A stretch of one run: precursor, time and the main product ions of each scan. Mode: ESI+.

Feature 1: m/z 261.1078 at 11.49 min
Ion m/z | 113.0614 | 138.9647 | 192.9953 | 208.1449 | 226.8665 | 237.9376 | 241.7948 | 254.8738 | 254.9180 | 261.1068
RelativeIntensity | 8 | 11 | 7 | 9 | 9 | 10 | 9 | 13 | 8 | 100

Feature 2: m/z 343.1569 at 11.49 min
Ion m/z | 105.0318 | 106.0349 | 136.9894 | 149.0612 | 163.0337 | 163.0742 | 164.0761 | 241.0541
RelativeIntensity | 21 | 6 | 3 | 6 | 4 | 100 | 15 | 4

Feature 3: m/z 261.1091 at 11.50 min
Ion m/z | 93.0366 | 191.0621 | 193.0126 | 196.9305 | 219.8970 | 226.1528 | 236.9120 | 237.0073 | 256.9380 | 261.1057
RelativeIntensity | 6 | 6 | 5 | 7 | 5 | 5 | 7 | 9 | 6 | 100

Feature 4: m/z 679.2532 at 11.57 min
Ion m/z | 337.1035 | 338.0956 | 365.0913 | 365.1385 | 367.1249 | 564.2371 | 584.9016 | 590.9836 | 610.8937 | 621.9955
RelativeIntensity | 87 | 15 | 14 | 100 | 11 | 13 | 10 | 9 | 12 | 14

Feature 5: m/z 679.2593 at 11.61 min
Ion m/z | 261.0706 | 337.0995 | 365.1338 | 366.1341 | 481.0988 | 561.7106 | 580.8165 | 596.7712 | 612.8613 | 617.7072
RelativeIntensity | 12 | 56 | 100 | 17 | 11 | 11 | 13 | 12 | 11 | 11

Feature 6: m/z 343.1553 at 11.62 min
Ion m/z | 105.0315 | 163.0478 | 163.0755 | 164.0783
RelativeIntensity | 15 | 3 | 100 | 16

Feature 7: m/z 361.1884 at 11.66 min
Ion m/z | 105.0335 | 106.0360 | 163.0746 | 164.0757 | 283.0255 | 294.9748 | 296.8645 | 305.9214 | 314.8770 | 345.8412
RelativeIntensity | 18 | 3 | 100 | 12 | 3 | 4 | 5 | 4 | 6 | 4

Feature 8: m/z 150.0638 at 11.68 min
Ion m/z | 77.0352 | 89.0588 | 105.0309 | 106.0277 | 110.0074 | 125.0961 | 126.9692 | 136.9273 | 141.9580 | 150.0619
RelativeIntensity | 7 | 11 | 83 | 6 | 6 | 5 | 9 | 4 | 5 | 100

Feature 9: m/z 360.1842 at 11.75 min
Ion m/z | 105.0333 | 145.8614 | 149.0568 | 163.0442 | 163.0752 | 164.0777 | 176.9957 | 252.9102 | 296.8630 | 314.8845
RelativeIntensity | 15 | 6 | 7 | 6 | 100 | 20 | 5 | 5 | 6 | 6

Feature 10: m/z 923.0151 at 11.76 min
Ion m/z | 245.9376 | 247.9326 | 250.9138 | 339.9391 | 565.9647 | 657.9692 | 677.9752 | 789.9888 | 790.9925 | 923.0145
RelativeIntensity | 12 | 17 | 10 | 14 | 18 | 13 | 40 | 53 | 15 | 100

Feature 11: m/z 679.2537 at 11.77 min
Ion m/z | 337.1071 | 338.1043 | 365.1367 | 367.1342 | 367.8333 | 436.5106 | 536.0016 | 553.0243 | 578.9332 | 580.7135
RelativeIntensity | 67 | 9 | 100 | 11 | 8 | 10 | 8 | 7 | 9 | 8

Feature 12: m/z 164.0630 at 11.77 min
Ion m/z | 105.0326 | 118.9419 | 123.0775 | 146.0584 | 147.0424
RelativeIntensity | 100 | 9 | 9 | 8 | 5

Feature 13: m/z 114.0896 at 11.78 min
Ion m/z | 90.9457 | 100.9438 | 101.9410 | 108.9587 | 114.0922
RelativeIntensity | 100 | 18 | 16 | 18 | 38

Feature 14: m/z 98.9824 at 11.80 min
Ion m/z | 77.9966 | 80.9733 | 87.0048 | 90.9299 | 90.9455 | 97.0090 | 98.9827
RelativeIntensity | 5 | 3 | 19 | 4 | 4 | 4 | 100

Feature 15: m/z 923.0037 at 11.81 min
Ion m/z | 245.9372 | 247.9324 | 319.9295 | 321.9290 | 453.9484 | 565.9616 | 566.9498 | 677.9778 | 789.9880 | 923.0081
RelativeIntensity | 9 | 13 | 9 | 19 | 9 | 18 | 7 | 48 | 57 | 100

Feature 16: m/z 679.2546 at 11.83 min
Ion m/z | 234.9087 | 261.0277 | 337.1048 | 338.1015 | 365.1383 | 366.1365 | 368.2558 | 419.7852 | 505.8281 | 640.9195
RelativeIntensity | 11 | 7 | 16 | 24 | 100 | 23 | 7 | 9 | 9 | 10

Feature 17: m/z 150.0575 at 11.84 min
Ion m/z | 89.0580 | 98.9997 | 105.0319 | 106.0396 | 122.0152 | 126.9688 | 132.0112 | 145.9880
RelativeIntensity | 11 | 9 | 100 | 8 | 11 | 8 | 8 | 6

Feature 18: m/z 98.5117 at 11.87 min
Ion m/z | 80.9720 | 86.0042 | 87.0031 | 90.9501 | 96.0096
RelativeIntensity | 63 | 64 | 100 | 33 | 25

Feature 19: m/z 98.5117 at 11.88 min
Ion m/z | 74.9515 | 80.9717 | 86.0053 | 87.0036 | 92.9447 | 96.0084
RelativeIntensity | 14 | 29 | 21 | 100 | 20 | 82

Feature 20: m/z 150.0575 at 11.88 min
Ion m/z | 105.0332 | 106.0351 | 107.0249 | 107.9569 | 119.0503 | 121.9661 | 126.9704 | 131.9992 | 135.0546
RelativeIntensity | 100 | 19 | 11 | 8 | 13 | 8 | 9 | 7 | 10

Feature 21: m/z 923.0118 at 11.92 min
Ion m/z | 229.9235 | 247.9321 | 321.9263 | 453.9532 | 545.9654 | 565.9617 | 677.9742 | 678.9931 | 789.9877 | 923.0133
RelativeIntensity | 7 | 13 | 13 | 7 | 9 | 18 | 44 | 9 | 51 | 100

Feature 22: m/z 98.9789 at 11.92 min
Ion m/z | 87.0029 | 92.0775 | 96.0095
RelativeIntensity | 38 | 18 | 100

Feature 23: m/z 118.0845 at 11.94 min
Ion m/z | 114.0200 | 118.0856
RelativeIntensity | 6 | 100

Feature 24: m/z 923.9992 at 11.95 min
Ion m/z | 247.9342 | 565.9612 | 677.9753 | 789.9919 | 922.0101
RelativeIntensity | 4 | 3 | 7 | 10 | 100

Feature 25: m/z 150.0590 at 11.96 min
Ion m/z | 80.9925 | 88.0147 | 91.0505 | 95.0469 | 105.0329 | 106.0346 | 122.0136 | 126.9214 | 132.9563 | 140.9434
RelativeIntensity | 8 | 8 | 8 | 10 | 100 | 14 | 7 | 7 | 8 | 9

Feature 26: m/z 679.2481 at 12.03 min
Ion m/z | 118.9196 | 320.2679 | 337.1017 | 338.1096 | 365.1348 | 366.1331 | 528.0529 | 545.6982 | 586.8962 | 595.7678
RelativeIntensity | 8 | 8 | 43 | 30 | 100 | 31 | 8 | 7 | 7 | 7

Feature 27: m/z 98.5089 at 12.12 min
Ion m/z | 77.9978 | 80.9685 | 87.0045 | 88.0048 | 96.0088
RelativeIntensity | 33 | 16 | 100 | 27 | 76

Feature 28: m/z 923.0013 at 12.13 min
Ion m/z | 229.9238 | 247.9319 | 321.9272 | 341.9348 | 453.9482 | 565.9608 | 657.9691 | 677.9766 | 789.9897 | 790.9913
RelativeIntensity | 15 | 43 | 34 | 15 | 27 | 38 | 16 | 100 | 97 | 21

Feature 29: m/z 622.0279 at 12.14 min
Ion m/z | 254.9274 | 270.8212 | 344.9849 | 456.7169 | 475.9888 | 478.0014 | 482.8694 | 558.0178 | 619.3189 | 622.0237
RelativeIntensity | 13 | 7 | 8 | 8 | 8 | 9 | 8 | 7 | 9 | 100

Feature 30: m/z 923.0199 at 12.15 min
Ion m/z | 247.9315 | 250.9102 | 321.9264 | 433.9427 | 545.9532 | 565.9647 | 675.9711 | 677.9730 | 789.9882 | 923.0109
RelativeIntensity | 17 | 9 | 12 | 8 | 12 | 13 | 8 | 25 | 62 | 100

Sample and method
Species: Homo sapiens
Acquired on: maXis
Material: feces
Data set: Danone fermentation study
